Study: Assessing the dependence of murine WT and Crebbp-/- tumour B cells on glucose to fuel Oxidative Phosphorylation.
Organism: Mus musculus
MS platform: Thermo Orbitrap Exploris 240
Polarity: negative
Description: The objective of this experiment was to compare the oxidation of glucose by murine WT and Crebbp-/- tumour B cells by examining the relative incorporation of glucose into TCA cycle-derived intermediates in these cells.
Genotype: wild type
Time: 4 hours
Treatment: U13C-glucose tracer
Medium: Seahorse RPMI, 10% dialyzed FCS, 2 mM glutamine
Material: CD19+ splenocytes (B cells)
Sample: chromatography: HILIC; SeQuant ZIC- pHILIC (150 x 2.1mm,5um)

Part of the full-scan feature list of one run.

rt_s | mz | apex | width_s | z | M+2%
1160 | 83.025 | 1.4e5 | 4 | - | -
1160 | 109.041 | 1.2e5 | 23 | - | -
1160 | 91.030 | 7.0e4 | 6 | - | -
1160 | 136.052 | 6.0e4 | 5 | - | -
1160 | 145.051 | 5.2e4 | 7 | - | -
1160 | 110.036 | 4.1e4 | 9 | - | -
1160 | 121.041 | 3.4e4 | 191 | - | -
1161 | 232.925 | 2.6e5 | 26 | - | -
1161 | 272.019 | 1.2e5 | 41 | - | -
1161 | 118.918 | 4.5e4 | 60 | - | -
1161 | 310.902 | 3.7e4 | 26 | - | -
1162 | 290.029 | 1.2e5 | 39 | - | -
1162 | 204.913 | 4.7e4 | 40 | - | -
1162 | 183.082 | 3.8e4 | 11 | - | -
1162 | 414.845 | 3.5e4 | 20 | - | -
1164 | 313.931 | 5.1e4 | 31 | - | -
1164 | 208.935 | 3.8e4 | 38 | - | -
1164 | 155.947 | 3.7e4 | 25 | - | -
1164 | 235.954 | 8.2e4 | 35 | - | -
1165 | 569.968 | 3.3e4 | 165 | - | -
1167 | 80.965 | 6.9e5 | 14 | - | -
1169 | 411.090 | 4.7e4 | 89 | - | -
1170 | 157.123 | 5.7e5 | 16 | - | -
1173 | 194.940 | 6.1e4 | 33 | - | -
1175 | 320.896 | 9.0e4 | 53 | - | -
1179 | 165.058 | 9.2e4 | 54 | - | -
1179 | 398.873 | 4.2e4 | 36 | - | -
1180 | 280.903 | 6.8e4 | 122 | - | -
1183 | 80.965 | 6.8e5 | 5 | - | -
1183 | 358.880 | 6.4e4 | 102 | 1 | -
1188 | 80.965 | 6.0e5 | 5 | - | -
1190 | 176.010 | 1.5e5 | 83 | - | -
1190 | 272.883 | 1.1e5 | 100 | - | -
1190 | 165.058 | 9.0e4 | 7 | 1 | -
1190 | 126.905 | 8.4e4 | 45 | - | -
1191 | 80.965 | 6.5e5 | 12 | - | -
1197 | 312.972 | 3.8e4 | 27 | - | -
1198 | 165.058 | 9.4e4 | 4 | - | -
1199 | 106.041 | 2.9e5 | 5 | - | -
1202 | 74.025 | 8.9e4 | 34 | - | -
1208 | 80.965 | 5.9e5 | 8 | - | -
1208 | 440.872 | 5.6e4 | 89 | - | -
1209 | 83.025 | 1.0e5 | 6 | - | -
1210 | 237.124 | 6.5e5 | 171 | - | -
1210 | 336.898 | 1.7e5 | 137 | - | -
1210 | 335.902 | 6.1e4 | 91 | - | -
1215 | 259.921 | 4.6e4 | 95 | - | -
1216 | 257.925 | 6.6e4 | 88 | - | -
1216 | 278.928 | 3.7e4 | 152 | - | -
1218 | 242.961 | 6.2e4 | 105 | - | -
1219 | 380.905 | 6.8e4 | 84 | - | -
1220 | 258.921 | 2.1e5 | 160 | - | -
1223 | 337.898 | 4.8e4 | 124 | - | -
1225 | 74.025 | 8.7e4 | 10 | - | -
1225 | 379.909 | 4.0e4 | 82 | - | -
1230 | 167.054 | 3.9e4 | 36 | - | -
1231 | 166.057 | 6.1e4 | 9 | - | -
1232 | 283.228 | 3.3e4 | 163 | - | -
1233 | 74.025 | 8.0e4 | 7 | - | -
1235 | 73.030 | 4.5e5 | 64 | - | -
1236 | 79.957 | 6.9e4 | 221 | - | -
1237 | 106.041 | 3.5e5 | 6 | - | -
1237 | 83.025 | 1.4e5 | 7 | - | -
1237 | 74.025 | 8.8e4 | 11 | - | -
1237 | 91.030 | 6.2e4 | 9 | - | -
1237 | 92.025 | 4.4e4 | 27 | - | -
1238 | 94.982 | 3.8e4 | 13 | - | -
1242 | 301.932 | 3.3e4 | 83 | - | -
1243 | 241.965 | 3.3e4 | 54 | - | -
1249 | 80.965 | 6.5e5 | 17 | - | -
1249 | 277.931 | 5.9e4 | 135 | - | -
1250 | 166.051 | 3.6e4 | 78 | - | -
1252 | 74.025 | 7.9e4 | 12 | - | -
1252 | 302.928 | 5.7e4 | 109 | - | -
1254 | 164.984 | 6.3e4 | 76 | - | -
1255 | 167.054 | 3.4e4 | 23 | - | -
1260 | 165.058 | 1.0e5 | 13 | - | -
1262 | 74.025 | 7.6e4 | 5 | - | -
1262 | 167.054 | 4.1e4 | 20 | - | -
1266 | 74.025 | 8.2e4 | 5 | - | -
1275 | 165.058 | 1.1e5 | 18 | - | -
1276 | 313.286 | 6.1e4 | 21 | - | -
1281 | 74.025 | 8.7e4 | 21 | - | -
1286 | 80.965 | 6.2e5 | 16 | - | -
1290 | 106.041 | 1.2e5 | 6 | - | -
1292 | 165.058 | 1.1e5 | 12 | - | -
1297 | 80.965 | 6.3e5 | 6 | - | -
1301 | 74.025 | 1.0e5 | 24 | - | -
1303 | 165.058 | 1.0e5 | 5 | - | -
1304 | 80.965 | 6.6e5 | 14 | - | -
1304 | 166.061 | 3.6e4 | 8 | - | -
1311 | 106.041 | 1.6e5 | 6 | - | -
1311 | 165.058 | 9.7e4 | 10 | - | -
1314 | 74.025 | 8.9e4 | 8 | - | -
1319 | 73.030 | 4.5e5 | 127 | - | -
1322 | 80.965 | 6.4e5 | 5 | - | -
1323 | 165.058 | 9.4e4 | 17 | - | -
1324 | 74.025 | 8.6e4 | 12 | - | -
1327 | 80.965 | 6.3e5 | 7 | - | -
1327 | 166.050 | 4.0e4 | 156 | - | -
